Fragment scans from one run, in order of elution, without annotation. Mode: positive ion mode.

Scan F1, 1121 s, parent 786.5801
743.4952|188
645.5328|139
187.0958|70
186.0566|342
185.0673|360
184.0706|999

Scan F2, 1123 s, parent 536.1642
415.0372|506
359.0291|128
344.9769|175
341.0182|146
326.9663|114
299.0621|756
281.0514|999
239.0948|40
223.0639|100
221.0848|140
167.0556|76
149.0450|521
147.0658|118

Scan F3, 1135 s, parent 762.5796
187.0813|109
186.0778|463
185.0771|449
184.0735|999
124.9999|44

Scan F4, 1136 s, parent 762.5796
187.0731|99
186.0631|429
185.0336|484
184.0445|999

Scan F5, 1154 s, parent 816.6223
758.6566|317
757.5909|148
676.1378|53
675.2139|526
550.4465|136
526.3802|78
506.4010|48
505.4362|98
504.3718|168
502.4423|87
184.0599|999

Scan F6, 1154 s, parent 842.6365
783.4921|168
659.5018|999
637.5197|215
530.3539|45
513.2403|51
502.3350|42
184.0735|691
146.9819|364

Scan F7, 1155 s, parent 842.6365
784.6566|468
783.5690|999
659.6753|117

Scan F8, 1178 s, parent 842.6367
784.6506|999
783.6465|445
782.7087|119
184.0568|86

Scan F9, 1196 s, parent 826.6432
810.7554|73
809.7661|44
808.8467|156
796.8026|115
795.8647|94
794.6679|90
791.6230|51
790.8835|73
768.6417|723
767.6485|999
766.7315|162
644.7943|44
643.4751|106
641.7234|45
586.4656|42
574.6273|47
559.4735|48
546.4590|64
545.1996|74
501.9843|46
462.3867|83
184.0798|234

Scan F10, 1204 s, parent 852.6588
835.6971|70
834.6969|84
833.8204|71
832.7567|69
820.8967|52
818.9030|74
817.2858|77
807.8116|48
795.8434|41
794.7075|812
793.6099|999
792.4827|257
735.6592|109
711.7017|49
669.5938|115
668.7693|77
579.5458|57
490.4498|201
464.4814|84
283.2884|40

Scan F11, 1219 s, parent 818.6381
760.7355|999
759.6691|498
758.7538|81
184.1485|237

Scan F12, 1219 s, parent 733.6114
186.0775|107
185.0769|249
184.0733|999

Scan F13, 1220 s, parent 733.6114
715.6614|166
186.0035|122
185.0251|300
184.0475|999

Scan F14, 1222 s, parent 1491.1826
943.6505|999
774.6451|92
760.6310|752
731.6232|509

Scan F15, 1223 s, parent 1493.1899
945.6987|698
944.7397|999
943.7070|470
775.7936|62
762.6377|333
761.6641|627
760.6661|480
746.6534|41
733.6587|217
732.6594|460
731.7612|408
714.6636|44

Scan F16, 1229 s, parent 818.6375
760.6865|999
759.7258|118
184.0765|158

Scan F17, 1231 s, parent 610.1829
418.9958|44
415.0370|105
400.9851|139
355.0703|999
344.9768|43
299.0620|155
285.0097|230
281.0512|183
266.9991|91
239.0950|109
221.0844|297
149.0449|147

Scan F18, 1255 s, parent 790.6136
187.1203|50
186.0554|318
185.0573|399
184.0861|999

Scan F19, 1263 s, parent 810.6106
751.5447|301
750.6012|999
749.7905|132
627.5812|50
626.5938|161
184.0628|370

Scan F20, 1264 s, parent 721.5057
654.0251|61
502.7575|61
461.2600|90
440.5074|58
431.3782|62
333.2773|63
320.7702|55
280.2981|145
252.8538|56
228.2315|59
185.0779|195
184.0734|999
129.0763|47

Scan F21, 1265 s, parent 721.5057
703.9110|75
674.7247|55
663.4565|63
661.6326|55
597.7288|96
596.7354|42
580.6727|127
575.7040|85
574.6757|168
573.6110|51
549.6315|70
499.3472|65
476.4356|55
451.2158|114
393.2591|45
367.3967|52
314.2188|42
185.1255|105
184.0782|999

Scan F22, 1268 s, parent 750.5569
626.5202|43
186.0777|91
185.0771|242
184.0734|999
146.9819|133

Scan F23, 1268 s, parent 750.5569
732.6968|65
707.6058|101
706.8282|83
663.5485|139
651.6780|45
626.6738|648
625.5966|999
609.7326|45
392.4037|125
390.3512|169
387.3762|67
364.2575|167
185.0703|173
184.0530|971

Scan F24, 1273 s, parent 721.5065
186.0779|173
185.0772|283
184.0735|999

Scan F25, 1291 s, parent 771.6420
753.6874|129
712.5963|51
711.6050|195
184.0540|999

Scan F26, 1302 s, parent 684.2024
475.0040|68
429.0890|293
418.9957|60
400.9852|175
359.0288|842
355.0706|623
341.0182|999
299.0621|145
285.0099|241
281.0514|182
266.9995|92
239.0952|158
225.0432|327
223.0639|70
221.0847|456
207.0326|82
167.0555|52
149.0451|333
147.0658|71

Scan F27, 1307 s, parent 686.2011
477.0009|142
431.0872|614
430.0907|168
429.0879|259
402.9839|210
401.9847|95
400.9855|156
361.0262|982
360.0295|471
359.0287|820
357.0680|758
356.0703|382
355.0701|634
343.0161|999
342.0183|582
341.0178|973
301.0595|100
299.0619|176
287.0070|153
286.0095|98
285.0102|232
283.0487|89
281.0515|247
267.2880|91
266.2836|84
239.0948|271
227.0389|132
226.0430|111
225.0435|489
223.0805|242
222.0846|163
221.0845|652
207.0324|106
151.0414|102
149.0449|555
147.0659|140

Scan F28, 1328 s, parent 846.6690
787.5660|187
732.1876|50
663.5662|163
647.0276|62
641.5840|72
278.0512|56
271.8604|55
260.8918|57
217.8485|54
205.0439|58
184.0733|999
160.1281|51
146.9823|105
106.0473|47

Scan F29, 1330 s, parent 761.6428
743.8049|164
186.0968|63
185.0542|211
184.0321|999

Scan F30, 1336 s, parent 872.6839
855.7727|62
855.0142|100
843.2787|43
842.4866|204
834.6932|46
833.8453|109
814.7523|999
813.6871|625
812.7880|122
689.6954|45
309.3843|63
184.1215|60

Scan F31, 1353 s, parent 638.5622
621.5993|934
620.7397|176
603.5848|999
602.7170|43
341.3021|126
340.3195|188
339.3191|184
338.2908|134
337.3034|73
311.3061|203
283.2929|168

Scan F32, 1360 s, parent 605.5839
605.5871|43
588.5573|999
570.6418|864
569.7794|55
346.3578|610
299.2912|724

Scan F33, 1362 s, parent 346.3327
290.3182|42
272.2854|999
271.2318|166
254.2933|527
253.2013|80
149.0974|144
136.1715|45
135.0442|188
125.1611|44
121.1111|222
109.1279|67
107.0602|51
99.1096|43
98.1203|40

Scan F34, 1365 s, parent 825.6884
825.6794|75
807.7304|227
766.6238|236
765.6915|87
184.0560|999

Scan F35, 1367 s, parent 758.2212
475.0038|79
429.0889|179
415.0370|601
400.9851|59
359.0287|598
355.0704|535
344.9768|179
341.0180|686
326.9661|112
299.0620|835
285.0098|145
281.0513|999
266.9991|64
239.0952|174
225.0432|320
221.0845|511
207.0325|83
184.0735|622
167.0556|98
149.0450|656
147.0657|153

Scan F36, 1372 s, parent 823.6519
823.6545|237
764.5828|943
763.5812|225
640.5912|999
639.5877|365
638.5825|99
185.0771|46
184.0734|449
146.9819|102

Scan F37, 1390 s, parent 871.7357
863.2722|40
854.7776|42
853.8475|167
835.8781|136
813.7244|371
812.5127|508
752.7018|45
689.6588|159
688.5825|999
633.3967|168
538.4640|40

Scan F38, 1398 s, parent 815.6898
797.8375|294
186.0700|94
185.0947|270
184.0802|999

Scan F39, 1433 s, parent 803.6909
785.8047|83
784.8048|139
185.0759|153
184.0723|999

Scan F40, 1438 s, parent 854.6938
795.7291|153
794.6956|111
185.0653|94
184.0901|999

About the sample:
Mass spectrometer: LTQ Velos ETD
Run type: pooled QC
Method: LC-MS/MS lipidomics positive mode
Title: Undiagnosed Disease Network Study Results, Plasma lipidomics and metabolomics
